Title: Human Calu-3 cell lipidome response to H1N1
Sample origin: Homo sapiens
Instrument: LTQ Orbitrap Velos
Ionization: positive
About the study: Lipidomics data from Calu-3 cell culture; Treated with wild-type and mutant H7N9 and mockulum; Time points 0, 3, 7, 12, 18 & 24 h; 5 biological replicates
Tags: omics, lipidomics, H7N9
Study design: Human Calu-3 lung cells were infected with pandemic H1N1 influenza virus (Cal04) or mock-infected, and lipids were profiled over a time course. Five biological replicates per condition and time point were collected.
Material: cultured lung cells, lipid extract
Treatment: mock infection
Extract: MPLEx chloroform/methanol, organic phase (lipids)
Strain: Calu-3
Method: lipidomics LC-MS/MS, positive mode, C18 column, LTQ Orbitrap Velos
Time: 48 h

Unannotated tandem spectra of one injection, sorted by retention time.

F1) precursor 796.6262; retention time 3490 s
strong (>30%): 184.030
medium (5-30%): 655.644 736.643 737.654
weak (<5%): 528.365

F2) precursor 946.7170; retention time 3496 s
strong (>30%): 464.533 519.763 664.523 789.920 842.453 874.817 886.735 887.708 926.294 928.519

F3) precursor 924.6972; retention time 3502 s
strong (>30%): 491.383 615.780 698.484 776.733 810.593 864.613 878.723 905.364 906.926
medium (5-30%): 411.353

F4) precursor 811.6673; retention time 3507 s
strong (>30%): 184.083 753.660
medium (5-30%): 629.711 650.615 752.634 754.734
weak (<5%): 185.095 374.427

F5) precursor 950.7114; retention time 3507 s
strong (>30%): 827.590 891.659 932.922
medium (5-30%): 264.302 439.154 637.759 802.093 858.442 889.530 933.592

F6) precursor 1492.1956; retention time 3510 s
strong (>30%): 746.680 772.685
medium (5-30%): 720.689 744.637 745.734 747.661 760.668 773.688 786.669 929.711

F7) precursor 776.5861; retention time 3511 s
strong (>30%): 733.656
medium (5-30%): 184.115 414.317 635.647 653.578
weak (<5%): 186.113 385.304 483.468 508.278 613.715

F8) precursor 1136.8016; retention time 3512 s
strong (>30%): 1136.793
medium (5-30%): 410.929 532.468 648.551 650.874 739.866 911.656 1091.237 1118.472 1119.076

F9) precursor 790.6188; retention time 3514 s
strong (>30%): 184.028 185.093 605.585
medium (5-30%): 186.143
weak (<5%): 606.200 692.597 731.620 747.807

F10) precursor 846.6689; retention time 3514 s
strong (>30%): 787.659
medium (5-30%): 184.004 464.419 579.355 705.834 786.529 802.715 803.626 808.873 828.796

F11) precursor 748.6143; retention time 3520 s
strong (>30%): 184.001
medium (5-30%): 184.983 185.992 607.697
weak (<5%): 625.614

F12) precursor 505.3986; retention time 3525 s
strong (>30%): 200.166 282.294 351.256 415.351 429.100 449.999 462.779 493.525
medium (5-30%): 249.209 446.313

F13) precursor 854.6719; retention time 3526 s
strong (>30%): 184.050 671.543 794.824 795.583
medium (5-30%): 574.240 669.491 736.224 754.625 767.472 836.787

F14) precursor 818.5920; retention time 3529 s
strong (>30%): 759.566
medium (5-30%): 184.096 371.349 458.491 494.670 720.689 775.526 800.772
weak (<5%): 430.399 760.456

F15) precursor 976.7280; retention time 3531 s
strong (>30%): 585.298 958.821
medium (5-30%): 694.631 878.660 899.695 916.635 917.707 957.943 960.004 967.565

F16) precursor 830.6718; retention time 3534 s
strong (>30%): 184.017 773.751 813.017
medium (5-30%): 630.421 647.646 650.552 652.702 713.945 788.890 793.717

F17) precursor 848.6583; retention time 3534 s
strong (>30%): 184.073 848.658
weak (<5%): 125.000

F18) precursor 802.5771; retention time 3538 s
strong (>30%): 759.633
medium (5-30%): 661.657
weak (<5%): 184.093 491.278 504.415 509.392 639.722 679.733 761.826 774.778

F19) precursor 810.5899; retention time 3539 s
strong (>30%): 629.665 630.663 648.711 751.598
medium (5-30%): 627.605 628.611 631.638 632.707 647.696
weak (<5%): 646.662

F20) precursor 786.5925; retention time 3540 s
strong (>30%): 184.065
medium (5-30%): 322.359 604.647 606.813 662.642
weak (<5%): 462.245 503.466 522.586 557.450 663.525

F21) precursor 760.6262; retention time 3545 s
strong (>30%): 184.051 619.681
medium (5-30%): 185.096 606.665
weak (<5%): 166.177 267.105 448.514 504.164 620.805

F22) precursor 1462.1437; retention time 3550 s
strong (>30%): 730.684 731.570 732.730
medium (5-30%): 364.347 368.326 589.723 590.702 954.002 955.010 982.121

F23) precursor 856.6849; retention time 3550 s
strong (>30%): 184.062 797.707
medium (5-30%): 478.434 492.875 588.682 671.773 673.575 734.610 779.633 817.700

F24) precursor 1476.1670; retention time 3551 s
strong (>30%): 605.566 746.610
medium (5-30%): 392.402 589.581 631.765 730.675 758.744 772.503 969.039 996.813

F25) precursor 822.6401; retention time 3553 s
strong (>30%): 183.964
medium (5-30%): 639.528 763.604
weak (<5%): 554.411 681.774 762.830

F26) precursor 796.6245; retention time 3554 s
strong (>30%): 183.996
medium (5-30%): 472.467 508.659 528.349 673.667 698.711 736.710 737.700
weak (<5%): 740.398 753.607

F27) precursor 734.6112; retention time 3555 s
strong (>30%): 184.018
medium (5-30%): 589.666 611.680
weak (<5%): 496.688 588.637 610.525 613.808 615.682 636.507

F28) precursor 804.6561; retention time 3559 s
strong (>30%): 385.380 420.385
medium (5-30%): 184.099 337.382 619.807 680.808 681.957 706.632 761.746 786.748

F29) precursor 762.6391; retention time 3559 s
strong (>30%): 184.028
medium (5-30%): 185.073 186.070 294.328 638.700
weak (<5%): 296.363 551.586 719.663

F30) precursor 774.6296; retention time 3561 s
strong (>30%): 184.026
medium (5-30%): 185.003 186.009
weak (<5%): 731.685 756.854

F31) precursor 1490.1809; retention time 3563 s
strong (>30%): 718.672 744.623 746.656 758.600 760.654 772.757
medium (5-30%): 619.772 720.708 730.599 770.668

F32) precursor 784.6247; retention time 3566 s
strong (>30%): 184.069 725.594
medium (5-30%): 516.187 566.971 601.557 602.946 604.704 622.688 682.646 686.685

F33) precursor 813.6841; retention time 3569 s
strong (>30%): 184.021
medium (5-30%): 185.133 606.582 627.520 630.615 672.612 715.690 726.640 754.759 784.206

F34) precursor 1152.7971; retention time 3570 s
strong (>30%): 648.760 944.859 1093.806 1116.459 1135.035 1135.836
medium (5-30%): 686.769 891.530 1023.051 1078.900

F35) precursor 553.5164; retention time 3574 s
strong (>30%): 496.584 497.412
medium (5-30%): 240.175 474.311 498.483 535.590
weak (<5%): 244.249 269.235 383.348 511.335

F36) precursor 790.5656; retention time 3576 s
strong (>30%): 184.073
medium (5-30%): 185.077 186.077
weak (<5%): 125.000

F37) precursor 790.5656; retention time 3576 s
strong (>30%): 183.998 185.083 605.614
medium (5-30%): 186.031 649.659 731.628
weak (<5%): 667.524 692.589 747.867

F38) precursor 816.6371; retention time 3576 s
strong (>30%): 184.012
medium (5-30%): 185.144 693.616 757.782 773.784
weak (<5%): 186.091 478.440 631.571 718.687 798.766

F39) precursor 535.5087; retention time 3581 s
strong (>30%): 358.200 522.272
medium (5-30%): 165.152 409.350 505.675 525.116

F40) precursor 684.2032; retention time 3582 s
strong (>30%): 221.084 341.018 355.070 359.028 429.088
medium (5-30%): 149.045 225.043 239.095 285.009 299.062

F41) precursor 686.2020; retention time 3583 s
strong (>30%): 149.045 221.084 225.043 341.017 343.016 355.070 357.068 359.028 360.028 361.026

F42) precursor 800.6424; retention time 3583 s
strong (>30%): 184.050 185.157
medium (5-30%): 186.079 462.154 741.707 773.650
weak (<5%): 484.774 485.468 781.714 784.803

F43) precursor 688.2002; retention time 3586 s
strong (>30%): 149.045 221.084 343.015 357.067 359.032 360.028 361.026 362.026 363.024
medium (5-30%): 431.086

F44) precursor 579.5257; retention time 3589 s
strong (>30%): 239.285 247.212 266.326 442.539 453.308 562.294
medium (5-30%): 323.297 327.223 537.300 569.317

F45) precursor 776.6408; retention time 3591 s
strong (>30%): 184.073
medium (5-30%): 185.077 186.077 652.599
weak (<5%): 125.000 146.982

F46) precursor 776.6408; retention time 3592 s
strong (>30%): 184.004 185.029 652.693
medium (5-30%): 186.047
weak (<5%): 591.722 653.452

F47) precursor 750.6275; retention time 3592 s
strong (>30%): 184.038 626.734
medium (5-30%): 627.837 750.625
weak (<5%): 185.054 432.262 603.863 652.757 731.795

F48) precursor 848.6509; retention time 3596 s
strong (>30%): 184.018 789.644
medium (5-30%): 538.473 540.944 665.630 707.796 714.036 788.721
weak (<5%): 642.387 839.302

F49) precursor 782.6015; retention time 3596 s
strong (>30%): 723.644
medium (5-30%): 183.880 577.607 599.588 629.715 641.796 659.817 722.571

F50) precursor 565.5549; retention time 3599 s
strong (>30%): 155.088 219.180 291.340 297.366 439.114 441.243
medium (5-30%): 127.036

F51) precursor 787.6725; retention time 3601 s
strong (>30%): 184.021 728.619
medium (5-30%): 185.215 492.273 503.129 504.026 505.497 689.529 727.534
weak (<5%): 769.841

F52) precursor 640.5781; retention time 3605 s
strong (>30%): 622.718
medium (5-30%): 264.156 283.258 284.297 285.344 311.305 312.325 313.302 581.388
weak (<5%): 457.254

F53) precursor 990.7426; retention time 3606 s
strong (>30%): 390.116 426.011 930.781 932.660 971.978 972.872
medium (5-30%): 614.701 684.136 808.649 934.711

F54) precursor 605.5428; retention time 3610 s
strong (>30%): 265.292 267.247
medium (5-30%): 135.110 247.240 266.282 321.244 322.357 341.339 530.660 531.575

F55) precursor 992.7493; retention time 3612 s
strong (>30%): 974.828
medium (5-30%): 389.060 603.638 650.970 810.766 829.739 905.526 933.670 934.614 975.765

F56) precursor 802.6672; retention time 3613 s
strong (>30%): 184.003
medium (5-30%): 184.988 186.066 759.595
weak (<5%): 617.762 679.712

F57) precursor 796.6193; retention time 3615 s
strong (>30%): 616.660 634.674 737.612
medium (5-30%): 184.087 618.651
weak (<5%): 264.248 604.712 613.665 738.264

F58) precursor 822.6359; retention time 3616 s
strong (>30%): 184.022 642.661 763.649
medium (5-30%): 644.703 660.758 681.696
weak (<5%): 554.632 630.759 639.548 724.561

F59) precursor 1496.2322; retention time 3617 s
strong (>30%): 748.695
medium (5-30%): 720.646 721.714 746.679 747.760 749.687 762.751 774.701 775.774 931.750

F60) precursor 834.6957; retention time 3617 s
strong (>30%): 651.536 775.641 776.676
medium (5-30%): 619.371 652.693 654.598 694.666 747.626 807.792 816.733
